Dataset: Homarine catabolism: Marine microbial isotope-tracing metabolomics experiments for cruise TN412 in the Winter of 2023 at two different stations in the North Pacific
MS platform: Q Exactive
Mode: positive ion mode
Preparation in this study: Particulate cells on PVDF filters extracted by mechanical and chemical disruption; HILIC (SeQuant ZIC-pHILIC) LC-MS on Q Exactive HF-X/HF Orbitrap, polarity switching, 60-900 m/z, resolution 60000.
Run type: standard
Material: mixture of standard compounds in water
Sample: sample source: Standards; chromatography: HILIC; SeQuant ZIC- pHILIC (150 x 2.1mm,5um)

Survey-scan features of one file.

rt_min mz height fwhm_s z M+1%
15.44 60.058 4.6e4 31 - -
15.44 107.086 2.6e4 32 - -
15.44 116.017 2.5e4 32 - -
15.44 213.973 2.4e4 20 - -
15.46 118.123 2.6e4 90 - -
15.46 119.036 2.4e4 23 - -
15.47 102.092 1.4e5 126 - -
15.47 329.965 2.9e4 8 - -
15.47 170.027 2.8e4 96 - -
15.47 142.996 2.7e4 42 - -
15.49 234.185 3.5e4 34 - -
15.49 437.997 2.7e4 49 - -
15.50 503.913 3.0e4 40 - -
15.53 113.110 7.3e4 7 - -
15.53 91.030 3.0e4 30 - -
15.55 220.133 4.4e4 19 - -
15.55 185.026 2.5e4 18 - -
15.56 400.244 3.2e4 37 - -
15.56 279.001 2.7e4 30 - -
15.58 272.970 2.6e4 20 - -
15.58 259.148 2.5e4 32 - -
15.59 95.050 1.5e5 7 - -
15.59 89.060 3.5e4 27 - -
15.59 334.090 2.9e4 66 - -
15.61 95.044 1.6e5 261 - -
15.61 178.123 3.2e4 23 - -
15.63 165.064 3.0e4 39 - -
15.64 77.039 5.3e4 15 - -
15.64 137.984 2.5e4 106 - -
15.66 112.051 3.5e4 6 - -
15.66 116.953 2.8e4 33 - -
15.67 270.012 3.7e4 58 - -
15.69 95.050 1.5e5 7 - -
15.69 115.956 2.6e4 13 - -
15.70 94.546 1.2e5 19 - -
15.72 124.051 2.6e4 10 - -
15.72 502.915 2.5e4 39 - -
15.73 73.077 2.2e5 4 - -
15.73 112.087 8.9e4 4 - -
15.73 101.071 7.2e4 8 - -
15.73 126.066 5.2e4 8 - -
15.73 140.082 4.3e4 13 - -
15.73 97.077 4.1e4 19 - -
15.73 112.051 3.9e4 8 - -
15.73 102.067 3.6e4 10 - -
15.73 114.067 3.5e4 38 - -
15.73 138.066 3.2e4 7 - -
15.73 136.087 2.7e4 7 - -
15.75 114.956 1.4e5 32 - -
15.76 90.526 8.9e4 32 - -
15.78 74.061 1.0e5 199 - -
15.78 105.070 2.5e4 61 - -
15.80 83.536 6.9e4 165 - -
15.80 226.180 2.6e4 29 - -
15.81 60.058 3.9e4 9 - -
15.86 113.110 6.8e4 26 - -
15.86 77.039 4.5e4 6 - -
15.86 91.029 2.6e4 6 - -
15.86 236.953 2.4e4 38 - -
15.90 111.040 9.4e4 173 - -
15.90 101.035 2.9e4 60 - -
15.90 273.003 2.5e4 12 - -
15.90 100.051 2.4e4 21 - -
15.92 95.050 1.5e5 12 - -
15.92 184.057 2.6e4 79 - -
15.92 114.559 2.5e4 29 - -
15.93 336.326 2.5e4 20 - -
15.95 77.039 5.4e4 17 - -
15.95 60.058 4.4e4 19 - -
15.95 353.936 3.1e4 9 - -
15.95 415.982 3.0e4 76 - -
15.95 647.884 2.7e4 18 - -
15.97 142.086 2.6e4 34 - -
15.97 279.001 2.5e4 5 - -
15.98 178.123 2.7e4 23 - -
16.03 94.546 1.1e5 25 - -
16.06 396.970 4.7e4 52 - -
16.06 101.028 4.2e4 43 - -
16.07 95.050 1.5e5 10 - -
16.11 222.112 2.5e4 14 - -
16.12 196.961 2.9e4 75 - -
16.14 91.030 2.7e4 27 - -
16.15 102.022 2.2e5 50 - -
16.15 279.001 2.5e4 33 - -
16.15 416.979 2.5e4 69 - -
16.18 114.558 2.6e4 5 - -
16.20 96.958 4.5e4 106 - -
16.23 364.065 2.5e4 8 - -
16.25 94.546 1.3e5 27 - -
16.25 113.110 7.9e4 41 - -
16.25 77.039 7.2e4 38 - -
16.26 282.030 3.6e4 121 - -
16.28 91.543 6.6e4 82 - -
16.31 649.883 3.6e4 32 - -
16.32 370.991 2.7e4 20 - -
16.32 542.940 2.6e4 29 - -
16.34 124.051 3.5e4 7 - -
16.34 517.892 2.5e4 14 - -
16.35 88.076 2.0e5 17 - -
16.37 319.114 3.0e4 9 - -
16.38 102.128 2.5e4 66 - -
16.40 208.967 3.2e4 75 - -
16.40 144.052 2.8e4 24 - -
16.42 198.009 5.2e4 31 - -
16.43 116.953 3.0e4 21 - -
16.43 259.148 2.6e4 38 - -
16.43 648.885 2.5e4 18 - -
16.45 95.050 1.6e5 7 - -
16.45 118.123 3.0e4 18 - -
16.45 502.915 2.7e4 33 - -
16.48 647.884 3.0e4 6 - -
16.48 254.999 2.8e4 32 - -
16.51 95.050 1.7e5 4 - -
16.54 61.048 2.5e4 33 - -
16.56 94.546 1.0e5 15 - -
16.56 503.912 3.0e4 27 - -
16.57 123.117 2.5e4 24 - -
16.59 95.050 1.6e5 5 - -
16.59 60.058 4.3e4 20 - -
16.62 150.027 3.0e4 25 - -
16.62 185.026 2.7e4 63 - -
16.65 83.039 4.0e4 24 - -
16.66 91.030 3.5e4 16 - -
16.68 94.546 1.2e5 14 - -
16.69 233.150 1.2e5 17 - -
16.69 240.142 2.7e4 21 - -
16.71 144.138 7.5e4 19 - -
16.71 140.997 7.2e4 86 - -
16.71 308.991 3.5e4 16 - -
16.71 234.186 3.0e4 6 - -
16.71 120.973 2.6e4 48 - -
16.72 95.050 1.7e5 7 - -
16.72 190.157 1.2e5 19 - -
16.74 60.065 1.3e5 172 - -
16.74 142.002 8.0e4 253 - -
16.74 191.167 4.8e4 17 - -
16.74 217.006 3.8e4 13 - -
16.74 131.090 3.2e4 17 - -
16.76 271.008 4.2e4 126 - -
16.80 146.980 6.3e4 179 - -
16.82 113.110 6.0e4 64 - -
16.82 105.045 2.7e4 4 - -
16.82 116.953 2.4e4 7 - -
16.83 166.071 3.8e4 32 - -
16.85 77.039 5.2e4 14 - -
16.86 112.062 4.7e4 11 - -
16.86 107.086 2.6e4 7 - -
16.88 96.056 3.4e4 22 - -
16.88 165.064 2.5e4 18 - -
16.89 140.997 6.5e4 8 - -
16.89 112.051 3.8e4 49 - -
16.89 498.951 3.5e4 34 - -
16.89 234.185 2.8e4 45 - -
16.92 114.956 1.6e5 123 - -
16.92 94.547 6.8e4 15 - -
16.94 496.918 4.2e4 32 - -
16.94 319.114 2.7e4 17 - -
16.94 134.964 2.4e4 11 - -
16.96 73.533 5.9e4 23 - -
16.97 242.020 3.7e4 17 - -
17.00 198.185 4.1e4 34 - -
17.00 120.056 3.0e4 16 - -
17.00 452.928 2.6e4 8 - -
17.00 178.123 2.5e4 32 - -
17.00 279.001 2.5e4 62 - -
17.02 124.051 2.5e4 10 - -
17.03 95.044 1.3e5 19 - -
17.05 60.058 4.6e4 77 - -
17.06 88.076 2.2e5 35 - -
17.09 85.077 1.1e5 4 - -
17.09 103.087 6.1e4 5 - -
17.11 94.546 1.2e5 22 - -
17.11 320.109 2.5e4 16 - -
17.13 77.039 6.1e4 15 - -
17.13 240.142 3.1e4 240 - -
17.14 101.985 6.7e4 383 - -
17.14 137.984 2.4e4 30 - -
17.17 497.919 2.5e4 24 - -
17.20 95.050 1.8e5 16 - -
17.22 98.978 3.3e4 6 - -
17.22 91.029 2.6e4 8 - -
17.23 102.092 1.3e5 41 - -
17.23 81.045 4.2e4 57 - -
17.26 94.546 1.1e5 14 - -
17.31 253.965 4.3e4 7 - -
17.31 267.976 3.4e4 11 - -
17.31 159.008 2.5e4 86 - -
17.42 102.022 2.4e5 38 - -
17.42 95.050 1.8e5 17 - -
17.42 112.062 5.1e4 16 - -
17.44 257.267 3.5e4 36 - -
17.51 94.546 9.4e4 16 - -
17.51 79.019 2.5e4 52 - -
17.53 98.072 2.1e5 12 - -
17.53 126.041 9.3e4 15 - -
17.53 85.077 5.7e4 12 - -
17.53 77.039 5.4e4 18 - -
17.53 228.232 4.0e4 16 - -
17.53 503.912 2.7e4 49 - -
17.53 102.128 2.5e4 10 - -
17.54 98.995 5.6e4 157 - -
17.54 102.067 2.5e4 37 - -
17.56 150.027 2.5e4 41 - -
17.57 140.082 3.3e4 40 - -
17.59 239.985 5.7e4 98 - -
17.61 229.950 2.6e4 60 - -
17.61 165.064 2.5e4 28 - -
17.61 254.999 2.5e4 43 - -
17.62 102.022 2.2e5 14 - -
17.62 214.972 3.6e4 6 - -
17.62 368.098 2.9e4 36 - -
17.64 115.076 2.4e4 61 - -
17.65 84.056 8.7e4 132 - -
17.71 122.072 5.7e4 60 - -
17.71 195.088 2.9e4 35 - -
17.71 120.056 2.6e4 61 - -
17.71 159.008 2.5e4 78 - -
17.73 241.019 1.2e5 181 - -
17.73 415.982 2.7e4 58 - -
17.75 96.089 9.9e4 117 - -
17.75 149.060 2.6e4 117 - -
17.76 94.546 1.3e5 22 - -
17.76 368.958 2.4e4 25 - -
17.78 215.089 5.6e4 8 - -
17.78 124.004 3.5e4 7 - -
17.81 95.050 1.7e5 12 - -
17.81 97.077 4.2e4 72 - -
17.81 91.030 2.9e4 31 - -
17.83 101.028 3.1e4 8 - -
17.86 98.072 2.2e5 12 - -
17.86 102.055 2.4e4 20 - -
17.86 370.991 2.4e4 61 - -
17.87 77.039 6.0e4 21 - -
17.87 414.981 5.5e4 127 - -
17.89 95.050 2.1e5 6 - -
17.90 497.919 2.5e4 37 - -
17.92 98.072 1.8e5 4 1 8
17.92 647.884 2.5e4 116 - -
17.93 169.122 2.5e4 25 - -
17.96 143.107 2.8e4 24 - -
17.98 240.022 1.1e5 497 - -
17.98 101.028 3.3e4 20 - -
17.98 334.090 3.1e4 8 - -
17.98 119.036 2.9e4 50 - -
18.00 125.020 8.2e4 119 - -
18.01 83.038 6.5e4 33 - -
18.03 112.051 4.1e4 14 - -
18.04 95.050 2.0e5 8 - -
18.04 503.913 3.0e4 55 - -
18.07 98.985 2.6e4 11 - -
18.10 112.087 4.5e4 11 - -
18.10 167.068 3.5e4 41 - -
18.13 113.110 6.2e4 22 - -
18.13 221.024 3.7e4 79 - -
18.13 517.892 2.5e4 51 - -
18.13 100.051 2.4e4 83 - -
18.17 165.064 2.7e4 40 - -
18.17 416.979 2.7e4 18 - -
18.21 312.041 3.7e4 12 - -
18.21 454.961 2.6e4 11 - -
18.21 167.107 2.6e4 10 - -
18.23 197.995 3.8e4 17 - -
18.26 108.056 2.5e4 68 - -
18.27 500.949 2.7e4 8 - -
18.29 71.030 3.5e4 26 - -
18.29 497.919 2.5e4 24 - -
18.30 94.546 1.2e5 34 - -
18.30 136.022 8.4e4 164 - -
18.30 233.981 5.5e4 167 - -
18.30 139.988 2.6e4 30 - -
18.32 90.526 8.4e4 19 - -
18.34 241.004 3.1e4 86 - -
18.37 95.050 2.1e5 7 - -
18.37 178.986 2.5e4 52 - -
18.38 60.045 2.0e5 178 - -
18.40 140.997 8.3e4 119 - -
18.43 94.547 8.8e4 39 - -
18.44 112.062 9.4e4 7 - -
18.44 70.066 5.6e4 12 - -
18.44 97.040 4.9e4 20 - -
18.46 113.110 5.3e4 63 - -
18.46 84.064 2.5e4 11 - -
18.48 319.115 2.8e4 76 - -
18.49 112.051 3.3e4 53 - -
18.49 120.973 2.5e4 70 - -
18.51 142.086 3.4e4 67 - -
18.52 95.050 2.1e5 8 - -
18.52 102.034 9.1e4 178 - -
18.52 91.055 8.8e4 33 - -
18.52 91.051 3.7e4 6 - -
18.54 85.077 8.5e4 4 - -
18.54 103.087 4.5e4 5 - -
18.54 166.071 3.4e4 55 - -
18.54 124.051 3.3e4 8 - -
18.55 149.117 2.9e4 13 - -
18.55 145.935 2.5e4 39 - -
18.57 274.274 8.5e4 5 - -
18.57 336.326 8.0e4 4 - -
18.57 171.138 2.6e4 11 - -
18.58 392.288 3.7e4 98 - -
18.58 79.019 2.9e4 17 - -
18.58 123.007 2.7e4 40 - -
18.60 102.022 2.4e5 71 - -
18.60 77.039 7.0e4 43 - -
18.61 94.546 9.5e4 29 - -
18.61 83.536 7.1e4 11 - -
18.61 141.091 2.6e4 28 - -
18.61 320.110 2.6e4 29 - -
18.61 123.117 2.6e4 26 - -
18.61 96.053 2.4e4 45 - -
18.63 125.096 2.9e4 17 - -
18.63 334.090 2.8e4 100 - -
18.66 95.050 2.3e5 7 - -
18.66 73.065 3.3e4 42 - -
18.72 165.064 2.7e4 8 - -
18.74 101.028 2.8e4 5 - -
18.75 116.017 3.3e4 61 - -
18.77 92.037 2.0e5 4 - -
18.78 501.915 4.7e4 8 - -
18.78 279.159 3.9e4 31 - -
18.78 226.180 2.7e4 142 - -
18.80 116.989 6.7e4 151 - -
18.80 647.884 2.5e4 16 - -
18.81 95.050 2.3e5 9 - -
18.81 114.956 1.7e5 190 - -
18.81 101.028 4.4e4 30 - -
18.83 167.107 3.0e4 23 - -
18.86 116.002 1.7e5 399 - -
18.86 77.039 7.9e4 28 - -
18.86 368.958 2.6e4 19 - -
18.89 124.051 3.2e4 67 - -
18.89 155.107 2.7e4 18 - -
18.89 67.055 2.6e4 63 - -
18.91 143.107 2.4e4 40 - -
18.92 95.050 2.3e5 7 - -
18.94 94.546 1.0e5 18 - -
18.94 134.964 2.5e4 34 - -
18.95 475.935 2.5e4 9 - -
18.99 171.138 2.9e4 39 - -
19.05 321.913 5.6e4 12 - -
19.05 445.926 2.6e4 9 - -
19.06 344.929 1.1e5 12 - -
19.06 325.884 4.0e4 10 - -
19.06 406.891 2.6e4 6 - -
19.08 303.902 2.0e5 12 1 19
19.08 274.960 1.1e5 10 - -
19.08 262.888 5.4e4 11 - -
19.08 448.952 4.3e4 14 1 41
19.08 441.913 3.8e4 15 - -
19.08 319.880 3.7e4 14 - -
19.08 464.929 2.7e4 13 - -
19.09 102.034 9.9e4 13 - -
19.09 360.907 4.5e4 12 - -
19.09 320.929 4.0e4 12 - -
19.09 259.938 3.9e4 13 - -
19.11 99.532 8.5e4 12 - -
19.11 105.070 2.8e4 32 - -
19.14 112.062 7.3e4 20 - -
19.14 159.022 3.3e4 5 - -
19.14 324.077 3.1e4 125 - -
19.17 272.970 2.9e4 97 - -
19.19 95.050 2.3e5 13 - -
19.19 89.060 3.0e4 29 - -
19.19 69.045 2.7e4 23 - -
19.20 91.055 8.1e4 44 - -
19.20 213.973 2.8e4 47 - -
19.20 517.892 2.4e4 23 - -
19.22 83.061 2.3e5 25 - -
19.22 92.037 2.2e5 43 - -
19.22 94.546 1.1e5 12 - -
19.23 98.072 2.1e5 8 - -
19.25 497.919 2.4e4 7 - -
19.26 83.038 5.4e4 19 - -
19.28 60.045 2.1e5 51 - -
19.29 101.028 3.8e4 10 - -
19.31 94.546 8.0e4 14 - -
19.32 85.077 7.5e4 11 - -
19.36 113.071 9.0e4 130 - -
19.37 95.050 2.3e5 6 - -
19.37 126.092 2.4e4 5 - -
19.39 62.061 2.0e5 82 - -
19.39 84.056 1.0e5 90 - -
19.39 267.977 2.4e4 13 - -
19.40 88.076 2.4e5 137 - -
19.40 94.546 1.0e5 32 - -
19.40 83.039 4.6e4 23 - -
19.40 79.019 2.8e4 9 - -
19.43 275.091 3.2e4 8 - -
19.47 83.061 2.2e5 34 - -
19.48 370.991 2.9e4 13 - -
19.48 118.123 2.8e4 130 - -
19.48 301.952 2.5e4 29 - -
19.50 136.087 2.9e4 21 - -
19.51 122.072 7.1e4 66 - -
19.51 145.935 2.7e4 40 - -
19.51 125.096 2.7e4 21 - -
19.51 498.917 2.7e4 38 - -
19.51 139.112 2.5e4 23 - -
19.54 101.028 4.1e4 63 - -
19.58 113.071 7.8e4 19 - -
